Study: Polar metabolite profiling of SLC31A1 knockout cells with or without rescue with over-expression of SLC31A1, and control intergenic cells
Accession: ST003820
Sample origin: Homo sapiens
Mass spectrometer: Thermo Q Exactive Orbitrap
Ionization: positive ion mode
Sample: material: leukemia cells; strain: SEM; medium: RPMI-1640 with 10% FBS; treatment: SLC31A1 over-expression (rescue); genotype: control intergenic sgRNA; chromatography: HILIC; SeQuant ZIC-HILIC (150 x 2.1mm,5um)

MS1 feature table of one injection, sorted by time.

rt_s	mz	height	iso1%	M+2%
118	477.242	1.1e6	-	-
118	207.159	1.0e6	-	-
118	464.283	9.8e5	-	-
118	497.222	9.0e5	-	-
118	487.099	8.8e5	-	-
118	397.158	8.4e5	-	-
118	494.324	7.7e5	-	-
118	457.215	7.6e5	-	-
118	217.107	6.4e5	-	-
118	211.169	6.2e5	-	-
120	286.151	2.8e6	-	-
120	307.161	2.5e6	-	-
120	277.150	2.3e6	-	-
120	130.086	2.3e6	-	-
120	564.359	2.2e6	-	-
120	378.988	1.9e6	-	-
120	352.132	1.4e6	-	-
120	273.119	1.3e6	-	-
120	309.177	1.0e6	-	-
120	254.088	9.8e5	-	-
120	173.092	9.8e5	-	-
120	652.412	7.4e5	-	-
120	321.019	7.0e5	-	-
122	275.135	3.3e6	-	-
122	520.333	3.3e6	21	-
122	520.509	3.3e6	43	-
122	433.216	3.1e6	-	-
122	114.037	2.9e6	-	-
122	373.062	2.3e6	-	-
122	313.125	2.3e6	-	-
122	256.127	2.2e6	-	-
122	112.076	2.2e6	-	-
122	356.014	2.2e6	-	-
122	393.209	2.1e6	-	-
122	155.081	1.6e6	-	-
122	305.146	1.6e6	-	-
122	381.209	1.5e6	-	-
122	170.110	1.5e6	-	-
122	403.191	1.5e6	-	-
122	413.175	1.4e6	-	-
122	608.388	1.4e6	-	-
122	141.102	1.4e6	-	-
122	243.145	1.2e6	-	-
122	549.274	1.1e6	-	-
122	436.251	1.1e6	-	-
122	216.196	9.4e5	-	-
122	228.134	9.4e5	-	-
122	241.170	8.6e5	-	-
122	306.177	8.3e5	-	-
122	286.201	8.0e5	-	-
122	324.165	7.9e5	-	-
122	184.133	6.4e5	-	-
122	272.222	5.5e5	-	-
122	115.075	5.4e5	-	-
122	234.145	5.2e5	-	-
123	476.307	3.4e6	24	-
123	283.115	3.2e6	-	-
123	250.063	3.0e6	-	-
123	274.186	2.9e6	-	-
123	242.125	2.2e6	-	-
123	140.107	2.2e6	-	-
123	288.217	1.6e6	-	-
123	517.249	1.5e6	-	-
123	465.242	1.2e6	-	-
123	330.152	1.1e6	-	-
123	603.283	1.0e6	-	-
123	332.167	9.9e5	-	-
123	345.152	9.9e5	-	-
123	802.595	8.5e5	-	-
123	252.060	8.5e5	-	-
123	168.138	6.5e5	-	-
125	129.066	2.8e6	-	-
125	367.147	2.8e6	-	-
125	237.169	2.3e6	-	-
125	264.217	2.2e6	-	-
125	274.217	2.2e6	-	-
125	210.149	2.0e6	-	-
125	347.168	1.8e6	-	-
125	473.084	1.8e6	-	-
125	343.295	1.7e6	-	-
125	328.159	1.6e6	-	-
125	379.194	1.5e6	-	-
125	266.173	1.5e6	-	-
125	123.080	1.4e6	-	-
125	385.158	1.3e6	-	-
125	198.185	1.3e6	-	-
125	499.224	1.2e6	-	-
125	401.176	1.2e6	-	-
125	412.192	1.1e6	-	-
125	522.301	9.5e5	-	-
125	346.157	8.7e5	-	-
125	181.170	7.9e5	-	-
125	207.149	7.7e5	-	-
125	463.226	7.7e5	-	-
126	170.056	2.9e6	-	-
126	158.081	2.5e6	-	-
126	299.132	2.3e6	-	-
126	337.137	2.0e6	-	-
126	485.223	2.0e6	-	-
126	358.183	1.8e6	-	-
126	158.118	1.6e6	-	-
126	510.300	1.3e6	-	-
126	300.167	1.2e6	-	-
126	453.195	1.1e6	-	-
126	117.091	1.1e6	-	-
126	135.102	8.1e5	-	-
126	326.157	8.1e5	-	-
126	202.216	5.8e5	-	-
128	156.077	3.3e6	-	-
128	559.257	3.2e6	-	-
128	274.151	3.2e6	-	-
128	188.103	2.9e6	-	-
128	122.071	2.5e6	-	-
128	115.087	2.2e6	-	-
128	158.092	2.1e6	-	-
128	236.047	2.0e6	-	-
128	571.256	2.0e6	-	-
128	71.060	1.7e6	-	-
128	327.202	1.7e6	-	-
128	485.207	1.7e6	-	-
128	179.093	1.7e6	-	-
128	74.060	1.6e6	-	-
128	144.077	1.5e6	-	-
128	140.045	1.5e6	-	-
128	475.225	1.4e6	-	-
128	439.180	1.4e6	-	-
128	257.135	1.3e6	-	-
128	156.138	1.2e6	-	-
128	503.232	1.2e6	-	-
128	266.223	1.0e6	-	-
128	473.208	1.0e6	-	-
128	430.216	8.2e5	-	-
128	223.118	7.6e5	-	-
128	537.275	7.5e5	-	-
128	589.281	7.3e5	-	-
128	151.073	7.1e5	-	-
128	312.141	6.9e5	-	-
130	110.071	3.2e6	-	-
130	273.131	3.2e6	-	-
130	198.099	3.1e6	-	-
130	151.098	3.0e6	-	-
130	421.216	2.9e6	-	-
130	140.082	2.9e6	-	-
130	473.222	2.8e6	-	-
130	527.230	2.8e6	-	-
130	387.173	2.7e6	-	-
130	224.078	2.7e6	-	-
130	101.071	2.7e6	-	-
130	431.199	2.5e6	-	-
130	337.183	2.5e6	-	-
130	505.248	2.5e6	-	-
130	441.196	2.4e6	-	-
130	97.076	2.3e6	-	-
130	212.164	2.2e6	-	-
130	115.050	2.1e6	-	-
130	155.118	2.0e6	-	-
130	146.092	1.9e6	-	-
130	230.125	1.9e6	-	-
130	427.096	1.9e6	-	-
130	262.151	1.9e6	-	-
130	643.289	1.9e6	-	-
130	455.198	1.6e6	-	-
130	369.150	1.5e6	-	-
130	301.126	1.5e6	-	-
130	557.239	1.4e6	-	-
130	170.092	1.4e6	-	-
130	387.139	1.3e6	-	-
130	631.289	1.3e6	-	-
130	282.131	1.3e6	-	-
130	161.092	1.2e6	-	-
130	419.200	1.1e6	-	-
130	409.169	1.1e6	-	-
130	179.128	1.1e6	-	-
130	183.088	1.1e6	-	-
130	168.077	1.1e6	-	-
130	516.009	1.1e6	-	-
130	145.097	1.0e6	-	-
130	237.160	1.0e6	-	-
130	164.082	9.9e5	-	-
130	314.157	9.6e5	-	-
130	228.109	9.6e5	-	-
130	217.093	9.6e5	-	-
130	459.171	9.4e5	-	-
130	230.175	9.4e5	-	-
130	346.183	9.3e5	-	-
130	459.206	8.9e5	-	-
130	547.258	8.8e5	-	-
130	290.196	8.4e5	-	-
130	237.196	7.5e5	-	-
130	212.078	7.5e5	-	-
130	116.082	7.3e5	-	-
130	171.088	7.2e5	-	-
130	715.320	6.7e5	-	-
130	180.102	6.0e5	-	-
130	260.186	5.9e5	-	-
131	441.182	3.4e6	-	-
131	256.175	3.4e6	-	-
131	357.150	3.1e6	-	-
131	303.141	3.0e6	-	-
131	429.196	2.5e6	-	-
131	335.167	2.1e6	-	-
131	212.100	2.0e6	-	-
131	461.222	1.9e6	-	-
131	599.263	1.7e6	-	-
131	224.029	1.6e6	-	-
131	343.146	1.5e6	-	-
131	174.149	1.5e6	-	-
131	270.131	1.5e6	-	-
131	466.274	1.4e6	-	-
131	427.180	1.4e6	-	-
131	545.256	1.4e6	-	-
131	587.264	1.4e6	-	-
131	397.169	1.3e6	-	-
131	296.110	1.2e6	-	-
131	513.212	1.2e6	-	-
131	377.189	1.1e6	-	-
131	187.144	9.9e5	-	-
131	242.088	9.6e5	-	-
131	261.120	9.6e5	-	-
131	229.093	9.3e5	-	-
131	198.149	9.1e5	-	-
131	365.009	8.3e5	-	-
134	369.352	8.0e5	-	-
134	194.085	5.9e5	-	-
134	123.040	5.8e5	-	-
134	380.225	5.6e5	-	-
134	355.134	5.6e5	-	-
134	174.112	4.9e5	-	-
134	533.255	4.7e5	-	-
134	754.536	3.9e5	-	-
134	675.544	3.5e5	-	-
134	415.180	2.9e5	-	-
136	196.126	3.3e6	-	-
136	88.076	1.5e6	-	-
136	169.133	5.9e5	-	-
136	197.092	5.1e5	-	-
136	736.577	5.0e5	-	-
136	200.145	4.7e5	-	-
136	839.636	4.6e5	-	-
136	186.112	4.3e5	-	-
136	801.620	4.0e5	-	-
136	840.647	3.9e5	-	-
136	731.544	3.7e5	-	-
136	567.236	3.5e5	-	-
138	184.060	1.6e6	-	-
138	196.097	1.1e6	-	-
138	312.011	6.8e5	-	-
138	787.668	4.1e5	-	-
138	313.967	4.0e5	-	-
138	272.185	3.7e5	-	-
139	132.102	1.9e6	-	-
139	145.985	3.0e5	-	-
139	780.589	2.7e5	-	-
139	495.204	2.6e5	-	-
139	708.545	2.5e5	-	-
141	212.149	1.9e6	-	-
141	278.182	5.9e5	-	-
141	246.206	5.7e5	-	-
141	469.202	3.4e5	-	-
142	97.076	3.1e6	-	-
142	136.087	2.5e6	-	-
142	154.097	2.4e6	-	-
142	155.093	2.3e6	-	-
142	240.180	2.0e6	-	-
142	102.066	2.0e6	-	-
142	113.071	1.9e6	-	-
142	170.092	1.8e6	-	-
142	139.087	1.5e6	-	-
142	217.104	1.3e6	-	-
142	141.066	1.3e6	-	-
142	139.123	1.3e6	-	-
142	146.165	1.2e6	-	-
142	177.112	1.2e6	-	-
142	125.107	1.1e6	-	-
142	87.055	1.0e6	-	-
142	153.102	8.9e5	-	-
142	308.070	4.5e5	-	-
142	214.108	3.5e5	-	-
142	102.128	2.5e5	-	-
144	280.039	7.8e5	-	-
144	755.578	2.4e5	-	-
146	255.106	1.9e6	-	-
146	171.074	1.2e6	-	-
146	149.092	6.2e5	-	-
146	271.080	3.0e5	-	-
147	173.128	6.4e5	-	-
149	167.082	3.1e6	-	-
149	73.040	2.9e5	-	-
149	154.050	2.8e5	-	-
150	124.076	1.2e6	-	-
150	97.040	5.9e5	-	-
150	273.117	5.4e5	-	-
150	266.182	5.2e5	-	-
152	172.097	5.8e5	-	-
152	222.053	3.6e5	-	-
152	168.065	2.8e5	-	-
152	244.103	2.4e5	-	-
154	221.124	3.0e6	-	-
154	259.080	1.7e6	-	-
154	181.026	1.5e6	-	-
154	343.113	1.1e6	-	-
154	153.066	1.0e6	-	-
154	350.215	9.3e5	-	-
154	183.076	7.7e5	-	-
154	555.237	6.2e5	-	-
154	198.053	4.7e5	-	-
154	242.108	4.4e5	-	-
154	415.145	3.9e5	-	-
154	168.085	3.4e5	-	-
154	145.076	2.9e5	-	-
155	138.091	9.1e5	-	-
155	630.619	3.9e5	-	-
155	202.144	3.6e5	-	-
155	804.611	3.2e5	-	-
155	271.102	3.2e5	-	-
155	205.093	3.1e5	-	-
157	154.097	3.1e6	-	-
157	128.082	3.0e6	-	-
157	155.093	2.8e6	-	-
157	113.071	2.6e6	-	-
157	156.077	2.5e6	-	-
157	139.098	2.3e6	-	-
157	170.092	2.2e6	-	-
157	115.087	2.0e6	-	-
157	179.093	1.9e6	-	-
157	149.082	1.9e6	-	-
157	167.093	1.8e6	-	-
157	169.108	1.8e6	-	-
157	153.113	1.8e6	-	-
157	142.097	1.8e6	-	-
157	193.108	1.8e6	-	-
157	138.066	1.7e6	-	-
157	181.108	1.6e6	-	-
157	165.114	1.5e6	-	-
157	145.097	1.4e6	-	-
157	128.118	1.4e6	-	-
157	158.092	1.4e6	-	-
157	116.082	1.4e6	-	-
157	148.087	1.3e6	-	-
157	165.077	1.3e6	-	-
157	130.097	1.3e6	-	-
157	168.113	1.3e6	-	-
157	150.103	1.2e6	-	-
157	143.082	1.1e6	-	-
157	129.066	1.1e6	-	-
157	164.093	1.0e6	-	-
157	103.050	1.0e6	-	-
157	175.098	1.0e6	-	-
157	157.170	8.7e5	-	-
157	172.072	8.0e5	-	-
157	145.072	7.6e5	-	-
157	143.093	7.6e5	-	-
157	72.081	5.4e5	-	-
157	107.060	5.3e5	-	-
157	128.045	4.2e5	-	-
157	196.155	4.1e5	-	-
157	95.024	3.4e5	-	-
157	200.164	3.1e5	-	-
158	127.050	3.1e6	-	-
158	89.060	2.4e6	-	-
158	219.109	2.3e6	-	-
158	158.075	9.5e5	-	-
158	175.083	9.4e5	-	-
158	113.035	7.8e5	-	-
158	110.060	5.8e5	-	-
158	331.113	4.5e5	-	-
158	109.101	3.1e5	-	-
158	415.180	3.0e5	-	-
158	258.131	3.0e5	-	-
158	112.056	2.9e5	-	-
158	107.070	2.8e5	-	-
158	346.167	2.7e5	-	-
160	397.156	1.6e6	-	-
160	173.078	1.1e6	-	-
160	133.086	1.1e6	-	-
160	483.204	9.9e5	-	-
160	86.084	8.3e5	-	-
160	116.016	5.9e5	-	-
160	309.065	5.1e5	-	-
160	175.087	4.0e5	-	-
160	158.069	2.6e5	-	-
162	523.210	5.1e5	-	-
162	316.143	3.8e5	-	-
162	142.086	2.5e5	-	-
163	130.086	2.2e6	-	-
163	115.050	1.9e6	-	-
163	345.163	1.8e6	-	-
163	208.016	1.3e6	-	-
163	400.176	7.3e5	-	-
163	210.013	4.1e5	-	-
163	257.065	3.9e5	-	-
163	165.048	3.5e5	-	-
165	199.108	5.5e5	-	-
165	437.048	2.9e5	-	-
166	298.097	2.4e6	13	-
166	294.054	1.9e6	13	-
166	158.056	9.8e5	-	-
166	291.141	9.3e5	-	-
166	115.032	9.3e5	-	-
166	185.128	7.2e5	-	-
